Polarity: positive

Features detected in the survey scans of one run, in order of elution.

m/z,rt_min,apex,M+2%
121.051,0.78,4.9e3,-
128.951,0.78,1.6e4,-
214.917,0.78,1.3e4,-
140.999,0.78,7.9e3,-
79.018,0.78,4.0e3,-
185.024,0.78,3.4e3,-
128.019,0.79,1.7e4,-
316.051,0.79,4.3e3,-
118.122,0.79,4.1e3,-
347.039,0.79,5.0e3,-
188.037,0.79,4.7e3,-
210.017,0.79,4.3e3,-
150.078,0.79,4.0e3,-
112.007,0.79,3.9e3,-
171.535,0.80,1.5e4,-
162.530,0.80,1.1e4,-
313.051,0.80,1.0e4,20
346.018,0.80,7.0e3,-
196.987,0.80,5.5e3,-
264.051,0.80,5.5e3,-
205.118,0.80,5.2e3,-
210.021,0.80,4.8e3,-
151.034,0.80,3.6e3,-
380.996,0.81,7.8e3,-
192.009,0.81,6.6e3,-
297.109,0.81,4.1e3,-
203.006,0.81,4.1e3,-
283.024,0.82,9.8e3,-
203.151,0.82,7.6e3,-
283.127,0.82,7.1e3,-
291.143,0.82,5.7e3,-
213.124,0.82,4.8e3,-
156.077,0.82,4.1e3,-
552.284,0.82,4.1e3,-
349.987,0.82,3.3e3,-
310.138,0.82,3.2e3,-
374.155,0.82,1.3e4,-
530.305,0.82,1.1e4,-
260.195,0.82,1.1e4,-
250.054,0.82,9.7e3,-
282.006,0.82,4.1e3,-
510.106,0.82,3.8e3,-
220.029,0.83,9.3e3,-
317.217,0.83,5.9e3,-
422.008,0.83,4.1e3,-
510.610,0.83,6.9e3,-
448.118,0.83,6.3e3,24
258.110,0.83,6.1e3,-
542.111,0.83,5.7e3,-
620.621,0.83,5.1e3,-
451.572,0.83,4.9e3,-
182.326,0.83,4.8e3,-
420.072,0.83,4.7e3,-
431.127,0.83,4.5e3,-
756.039,0.83,4.0e3,-
326.182,0.83,3.8e3,-
629.192,0.83,3.2e3,-
136.348,0.84,2.0e4,-
566.197,0.84,1.8e4,28
683.115,0.84,1.8e4,-
417.074,0.84,1.7e4,17
557.075,0.84,1.5e4,-
483.093,0.84,8.7e3,23
718.092,0.84,7.3e3,-
612.133,0.84,7.2e3,-
785.218,0.84,6.9e3,-
135.068,0.84,5.3e3,-
537.022,0.84,5.3e3,-
502.623,0.84,5.2e3,-
108.081,0.84,4.5e3,-
801.192,0.84,4.5e3,-
746.110,0.84,4.4e3,-
702.115,0.84,4.0e3,39
480.065,0.84,4.0e3,-
598.153,0.84,3.9e3,-
423.083,0.84,3.6e3,-
109.065,0.84,2.3e4,-
77.039,0.84,1.8e4,-
562.069,0.84,1.4e4,8
280.092,0.84,1.2e4,-
597.138,0.84,7.2e3,-
708.169,0.84,5.5e3,-
205.067,0.84,4.8e3,-
192.036,0.84,3.9e3,-
94.042,0.84,3.6e3,-
601.152,0.84,3.3e3,-
503.149,0.85,1.6e4,23
107.050,0.85,1.4e4,-
354.028,0.85,9.8e3,-
320.045,0.85,8.1e3,-
226.046,0.85,7.9e3,-
188.054,0.85,6.6e3,-
519.129,0.85,5.4e3,-
221.093,0.85,5.2e3,-
254.112,0.85,4.9e3,-
776.095,0.85,4.5e3,-
600.020,0.85,4.0e3,-
94.040,0.85,3.6e3,-
134.060,0.85,3.4e3,-
479.062,0.85,3.4e3,-
